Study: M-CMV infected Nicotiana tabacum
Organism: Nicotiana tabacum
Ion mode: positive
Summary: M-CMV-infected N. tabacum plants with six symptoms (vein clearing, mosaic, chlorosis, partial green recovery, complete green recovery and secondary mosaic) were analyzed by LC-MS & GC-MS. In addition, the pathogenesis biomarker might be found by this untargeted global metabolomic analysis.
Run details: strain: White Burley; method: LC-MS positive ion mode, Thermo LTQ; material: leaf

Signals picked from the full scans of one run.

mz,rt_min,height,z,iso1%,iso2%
848.8,6.08,3.2e4,-,-,-
902.9,6.08,3.0e4,-,-,-
888.7,6.08,3.0e4,-,-,-
822.0,6.08,2.9e4,-,-,-
955.6,6.08,2.9e4,1,56,-
767.2,6.08,2.8e4,-,-,-
859.7,6.08,2.8e4,-,-,-
931.9,6.08,2.8e4,1,56,-
200.2,6.08,2.7e4,-,-,-
661.7,6.08,2.7e4,-,-,-
818.8,6.08,2.3e4,-,-,-
997.9,6.08,2.3e4,1,74,-
645.9,6.08,2.3e4,-,-,-
842.4,6.08,2.2e4,-,-,-
673.9,6.08,2.1e4,1,47,-
893.8,6.08,2.1e4,1,62,-
786.7,6.08,2.0e4,-,-,-
846.9,6.08,2.0e4,-,-,-
703.6,6.08,2.0e4,-,-,-
82.9,6.08,1.9e4,-,-,-
619.0,6.08,1.9e4,-,-,-
899.7,6.08,1.8e4,-,-,-
898.9,6.08,1.8e4,-,-,-
930.8,6.08,1.7e4,-,-,-
844.2,6.08,1.5e4,-,-,-
781.9,6.08,1.5e4,-,-,-
948.7,6.08,1.5e4,-,-,-
724.1,6.08,1.5e4,1,57,-
759.5,6.08,1.3e4,-,-,-
421.7,6.08,1.3e4,-,-,-
107.0,6.08,1.2e4,-,-,-
654.8,6.08,1.2e4,-,-,-
909.8,6.09,5.6e4,-,-,-
907.7,6.09,5.2e4,-,-,-
943.8,6.09,4.7e4,1,54,-
633.8,6.09,4.5e4,-,-,-
749.3,6.09,3.1e4,-,-,-
737.0,6.09,3.0e4,-,-,-
853.8,6.09,3.0e4,1,78,-
965.3,6.09,2.8e4,-,-,-
